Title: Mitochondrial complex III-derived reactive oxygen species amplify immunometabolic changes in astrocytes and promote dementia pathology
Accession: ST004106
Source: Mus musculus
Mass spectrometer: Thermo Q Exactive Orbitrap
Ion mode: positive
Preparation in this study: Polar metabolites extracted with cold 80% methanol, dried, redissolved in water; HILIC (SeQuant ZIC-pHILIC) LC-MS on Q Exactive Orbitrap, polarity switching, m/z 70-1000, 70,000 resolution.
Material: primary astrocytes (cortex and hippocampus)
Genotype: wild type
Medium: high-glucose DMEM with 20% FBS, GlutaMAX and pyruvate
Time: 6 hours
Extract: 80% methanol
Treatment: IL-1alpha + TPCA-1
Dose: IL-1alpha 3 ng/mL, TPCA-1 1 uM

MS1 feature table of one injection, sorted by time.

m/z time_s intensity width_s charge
244.092 463 2.7e5 13 -
146.060 463 2.4e5 14 1
398.099 463 2.1e5 13 1
266.074 463 1.5e5 11 -
302.145 463 1.2e5 10 -
118.065 463 1.1e5 15 -
208.081 463 9.8e4 128 -
130.065 463 8.6e4 16 -
270.148 463 7.7e4 14 -
436.138 463 7.3e4 13 1
580.206 463 6.1e4 9 -
206.094 463 5.5e4 18 -
354.031 463 4.9e4 19 -
359.024 463 4.3e4 15 -
485.071 463 3.9e4 13 -
134.031 463 3.8e4 13 -
282.048 463 3.7e4 8 -
602.188 463 3.6e4 9 -
111.079 463 3.5e4 95 -
321.078 465 2.6e5 11 1
273.075 465 2.4e5 14 1
102.055 465 2.1e5 24 -
376.117 465 1.9e5 13 1
112.050 465 1.3e5 15 -
525.168 465 1.2e5 9 1
246.094 465 9.2e4 10 -
244.079 465 9.2e4 15 -
270.004 465 6.4e4 19 -
250.051 465 6.2e4 11 -
312.070 465 5.7e4 15 -
547.150 465 4.9e4 10 -
492.111 465 4.2e4 9 -
569.131 465 3.7e4 6 -
153.050 465 3.5e4 70 -
381.099 465 3.4e4 13 -
343.060 466 2.8e5 11 1
294.154 466 2.7e5 18 1
194.022 466 1.6e5 15 -
396.041 466 1.1e5 15 1
470.129 466 1.0e5 9 1
254.080 466 9.4e4 14 -
425.063 466 7.9e4 13 -
316.136 466 7.2e4 13 -
313.055 466 7.0e4 18 -
224.112 466 5.0e4 16 -
478.045 466 4.5e4 16 -
497.077 466 4.1e4 14 -
418.036 466 3.8e4 16 -
213.054 466 3.6e4 15 -
336.033 467 1.7e5 16 1
295.056 467 1.4e5 15 1
150.063 467 1.2e5 11 -
357.044 467 5.4e4 19 -
150.048 467 4.7e4 10 -
355.065 468 4.5e4 18 -
184.061 471 1.0e5 126 -
206.087 471 4.3e4 11 -
201.052 472 4.0e4 11 -
127.050 473 3.5e4 71 -
372.186 475 7.9e4 13 -
262.977 475 4.4e4 44 -
327.067 475 3.7e4 10 -
294.028 476 3.9e4 18 -
282.119 477 3.9e4 19 -
195.121 477 3.7e4 59 -
129.102 477 3.5e4 56 -
236.087 477 3.5e4 16 -
305.162 478 1.3e5 13 -
438.057 478 8.0e4 20 -
297.059 478 4.4e4 18 -
314.056 478 4.0e4 25 -
277.014 480 2.7e5 18 -
307.024 480 8.7e4 13 -
366.049 480 8.4e4 13 1
341.031 480 8.1e4 18 1
337.072 480 6.4e4 16 1
369.012 480 5.4e4 14 -
468.068 480 5.3e4 14 -
235.003 480 4.9e4 18 -
359.017 480 4.6e4 18 -
389.015 480 4.5e4 20 -
206.087 480 4.0e4 11 -
253.051 481 1.4e5 19 1
195.011 481 1.4e5 16 -
135.003 481 1.1e5 15 -
367.033 481 7.0e4 14 -
166.072 481 6.9e4 16 -
449.036 481 6.1e4 14 1
316.036 481 5.3e4 19 1
166.107 481 5.2e4 40 -
304.166 481 4.1e4 11 -
214.056 481 3.8e4 26 -
410.038 481 3.5e4 13 -
216.993 481 3.3e4 15 -
194.117 482 2.9e5 109 -
295.062 482 1.7e5 18 1
339.052 482 1.1e5 16 1
165.045 482 1.1e5 25 -
378.049 482 9.5e4 19 -
324.038 482 6.4e4 14 -
158.117 482 5.7e4 30 -
227.087 482 5.0e4 20 -
279.011 482 4.4e4 16 -
206.069 482 4.3e4 25 -
243.983 482 4.1e4 23 -
469.069 482 3.8e4 13 -
230.087 482 3.4e4 14 -
130.086 483 4.3e5 27 1
337.022 483 7.5e4 21 1
297.041 483 6.3e4 18 -
509.044 483 4.0e4 14 1
128.953 485 9.7e4 28 -
419.025 485 6.3e4 19 1
336.039 485 4.5e4 14 -
164.037 485 3.9e4 14 -
440.055 485 3.8e4 19 -
278.015 485 3.6e4 16 -
439.059 486 4.7e4 19 -
157.061 487 6.1e4 13 -
394.080 488 3.9e4 8 -
446.073 490 4.1e4 10 -
334.072 490 3.8e4 9 -
386.064 490 3.8e4 9 -
304.061 491 2.1e5 22 1
343.083 491 6.1e4 17 -
155.081 491 4.3e4 58 -
322.059 491 3.8e4 29 -
320.035 491 3.8e4 9 -
301.040 491 3.5e4 16 -
322.109 492 1.3e5 20 1
364.069 492 1.2e5 30 1
158.081 492 6.9e4 17 -
187.107 492 4.3e4 21 -
503.130 492 3.8e4 7 -
367.100 492 3.7e4 14 -
118.081 493 3.9e5 6 -
361.119 493 1.8e5 15 -
421.127 493 1.2e5 14 1
423.107 493 7.6e4 15 -
364.120 493 5.3e4 20 -
228.097 493 5.2e4 16 -
341.104 493 4.8e4 17 -
401.125 493 3.8e4 12 -
222.059 495 2.7e5 17 -
175.119 495 1.4e5 19 -
118.080 495 1.3e5 7 -
119.016 495 8.8e4 15 -
366.099 495 8.3e4 17 -
368.078 495 7.2e4 20 -
116.065 495 6.1e4 5 -
420.143 495 6.1e4 14 1
377.092 495 5.5e4 12 -
282.079 495 5.4e4 17 -
224.056 495 4.7e4 11 -
136.042 495 4.6e4 11 -
320.142 496 2.7e5 12 1
339.137 496 1.9e5 11 1
162.050 496 1.7e5 14 -
117.113 496 1.6e5 75 -
260.097 496 1.4e5 16 -
478.185 496 1.3e5 10 1
165.058 496 1.0e5 82 -
222.108 496 1.0e5 14 -
263.135 496 9.0e4 15 -
279.058 496 8.3e4 17 -
399.145 496 7.7e4 14 -
347.172 496 7.3e4 9 -
280.099 496 7.2e4 21 -
535.244 496 6.6e4 7 -
270.148 496 6.1e4 21 -
396.683 496 5.9e4 6 -
379.116 496 4.8e4 14 -
323.093 496 4.1e4 19 -
538.193 496 4.1e4 11 -
617.246 496 3.9e4 7 -
238.032 496 3.4e4 14 -
374.213 497 4.1e5 10 1
298.160 497 3.7e5 10 1
156.102 497 2.6e5 12 -
396.194 497 2.3e5 11 1
200.076 497 2.3e5 14 1
146.980 497 2.1e5 6 -
234.077 497 1.7e5 17 -
418.176 497 1.3e5 11 1
244.078 497 1.3e5 17 -
474.214 497 8.9e4 10 -
245.149 497 8.3e4 17 -
456.203 497 7.8e4 10 1
250.050 497 7.8e4 17 -
375.145 497 7.7e4 14 -
630.340 497 6.6e4 6 1
218.087 497 6.3e4 14 -
397.182 497 6.3e4 7 2
395.182 497 5.8e4 9 -
396.182 497 5.8e4 9 -
355.110 497 5.0e4 12 -
125.090 497 4.6e4 99 -
309.145 497 4.2e4 10 -
376.147 497 4.2e4 7 -
522.162 497 3.9e4 12 -
395.675 497 3.9e4 6 -
257.134 497 3.9e4 9 -
398.161 497 3.8e4 11 -
346.163 497 3.5e4 6 -
116.066 498 2.3e5 9 -
347.672 498 5.3e4 6 -
476.169 498 5.2e4 11 -
560.188 498 4.4e4 12 -
118.082 500 3.8e5 9 -
372.197 500 3.3e5 10 1
198.087 500 2.1e5 15 -
192.074 500 1.3e5 12 -
118.093 500 1.2e5 12 -
96.081 500 9.9e4 14 -
416.161 500 6.4e4 10 -
266.059 500 4.8e4 20 -
327.158 500 4.3e4 10 -
454.187 500 4.2e4 9 -
628.324 500 4.0e4 7 -
353.095 500 3.5e4 9 -
394.179 501 2.4e5 10 -
315.139 501 2.0e5 11 1
219.097 501 1.5e5 15 -
241.154 501 1.4e5 17 -
337.121 501 1.1e5 11 -
252.082 501 6.0e4 19 -
318.127 501 5.4e4 11 -
241.079 501 4.7e4 14 -
362.121 501 3.9e4 14 -
145.097 501 3.9e4 21 -
396.175 501 3.8e4 7 -
157.097 502 1.7e5 11 -
296.145 502 1.5e5 11 1
160.097 502 1.1e5 16 -
370.181 502 1.1e5 10 1
160.034 502 7.1e4 15 -
286.033 502 6.5e4 20 -
359.103 502 5.3e4 15 -
171.089 502 4.7e4 16 -
216.071 502 3.9e4 12 -
70.065 503 2.5e5 14 -
198.061 503 1.3e5 14 -
182.077 503 7.7e4 40 -
392.163 503 6.7e4 10 -
180.109 503 5.1e4 25 -
181.162 503 4.4e4 91 -
258.082 503 4.4e4 10 -
165.060 503 4.3e4 79 -
465.105 503 4.2e4 29 -
259.190 503 3.4e4 35 -
261.069 505 1.8e5 13 -
242.062 505 6.6e4 11 -
168.076 505 3.9e4 27 -
203.139 506 4.1e5 14 1
165.044 506 1.0e5 30 -
220.043 506 7.5e4 11 -
302.046 506 6.6e4 13 -
310.124 506 4.3e4 11 -
384.161 506 3.9e4 6 -
202.056 507 1.6e5 125 -
332.106 507 7.1e4 10 -
329.119 507 6.2e4 9 -
308.108 507 3.8e4 13 -
100.039 507 3.4e4 94 -
158.092 508 1.5e5 14 -
125.025 508 1.0e5 142 -
328.159 508 7.5e4 11 -
406.143 508 4.0e4 9 -
362.054 510 5.1e4 14 -
175.057 510 3.8e4 8 -
141.066 511 3.4e5 18 1
253.066 511 2.3e5 15 1
294.093 511 1.9e5 15 -
235.066 511 1.8e5 14 1
275.048 511 1.0e5 15 -
257.048 511 8.1e4 15 -
204.086 511 6.3e4 19 -
107.967 511 6.0e4 33 -
182.032 511 4.9e4 35 -
195.121 511 4.0e4 24 -
296.090 511 3.9e4 10 -
231.170 511 3.8e4 13 -
185.059 512 1.3e5 157 -
104.103 512 1.3e5 5 -
265.051 513 2.6e5 31 1
294.043 513 7.4e4 13 -
269.010 513 4.4e4 23 -
168.025 513 4.3e4 21 -
209.052 515 1.7e5 19 1
225.038 515 1.2e5 23 -
309.041 515 1.1e5 24 -
316.025 515 6.9e4 14 -
310.042 515 4.2e4 24 -
417.059 515 3.9e4 13 -
295.095 515 3.6e4 10 -
269.028 515 3.3e4 20 -
311.020 516 1.1e5 18 -
225.020 517 1.0e5 31 -
432.008 517 8.7e4 15 1
263.027 517 6.3e4 25 -
312.999 517 5.8e4 23 -
206.088 517 4.0e4 13 -
184.056 517 3.9e4 134 -
223.041 518 4.3e5 25 1
329.006 518 1.3e5 19 -
208.025 518 1.3e5 25 -
199.041 518 7.7e4 20 -
264.017 518 7.6e4 16 -
330.973 518 7.1e4 14 -
143.081 518 6.3e4 49 -
308.007 518 6.1e4 16 -
147.117 518 5.3e4 20 -
243.983 518 4.7e4 14 -
312.022 518 4.4e4 14 -
227.087 518 4.1e4 19 -
106.086 518 3.7e4 30 -
311.038 518 3.6e4 15 -
306.028 520 1.9e5 19 1
348.038 520 1.6e5 19 1
350.018 520 9.9e4 20 1
389.015 520 9.0e4 15 1
267.031 520 8.6e4 23 -
312.110 520 7.6e4 16 -
347.005 520 6.3e4 18 -
181.031 520 5.3e4 14 -
203.006 520 3.7e4 28 -
281.031 520 3.5e4 16 -
155.045 521 8.5e4 19 -
207.027 522 8.7e4 29 -
262.977 522 6.5e4 19 -
196.097 522 6.2e4 11 -
288.029 522 5.2e4 28 -
126.091 522 3.5e4 15 -
146.081 524 2.3e5 15 -
128.953 524 1.2e5 18 -
142.948 524 3.8e4 96 -
393.296 524 3.7e4 30 -
227.018 524 3.5e4 23 -
184.181 524 3.4e4 11 -
369.212 525 1.9e5 17 1
189.123 525 1.8e5 14 -
172.060 525 7.9e4 14 -
171.076 525 4.8e4 25 -
224.128 525 3.9e4 7 -
182.048 526 3.7e5 19 -
427.054 526 1.3e5 30 -
152.082 526 4.8e4 17 -
385.043 526 3.6e4 12 -
211.068 527 3.3e5 11 1
147.044 527 1.6e5 5 -
130.050 527 1.5e5 22 -
163.109 527 1.2e5 12 -
260.196 527 9.3e4 14 -
244.079 527 4.3e4 22 -
277.014 527 3.7e4 10 -
155.118 527 3.5e4 88 -
184.094 528 1.1e5 11 -
367.046 528 1.1e5 11 -
287.040 528 7.1e4 16 -
450.057 528 5.3e4 7 -
195.011 528 5.2e4 9 -
257.124 528 4.2e4 7 -
367.033 528 3.7e4 11 -
134.081 530 2.4e5 11 -
368.056 530 7.4e4 30 -
301.016 530 7.2e4 28 -
125.027 530 3.9e4 90 -
449.036 530 3.9e4 11 -
384.080 530 3.7e4 9 -
277.051 530 3.4e4 17 -
144.102 531 1.5e5 19 -
123.040 531 6.6e4 97 -
328.082 531 5.3e4 11 -
184.065 531 5.3e4 12 -
304.087 532 3.1e5 24 -
104.101 532 2.7e5 11 -
280.138 532 7.2e4 17 -
266.035 532 6.3e4 24 -
308.046 532 5.4e4 13 -
729.165 532 5.3e4 11 -
139.086 532 4.4e4 29 -
571.110 532 3.6e4 12 -
207.080 533 3.2e5 12 -
466.116 533 2.2e5 19 -
406.095 533 1.4e5 21 -
147.117 533 9.0e4 21 -
116.107 533 8.3e4 8 -
396.097 533 7.5e4 13 -
386.077 533 6.9e4 26 -
82.997 533 6.6e4 121 -
486.093 533 6.2e4 7 -
549.109 533 5.7e4 10 -
228.072 533 3.8e4 12 -
255.146 533 3.7e4 7 -
270.202 535 3.6e5 7 -
307.062 535 2.8e5 31 -
181.028 535 2.2e5 138 -
182.088 535 1.8e5 15 -
395.098 535 1.5e5 13 -
324.092 535 7.3e4 21 -
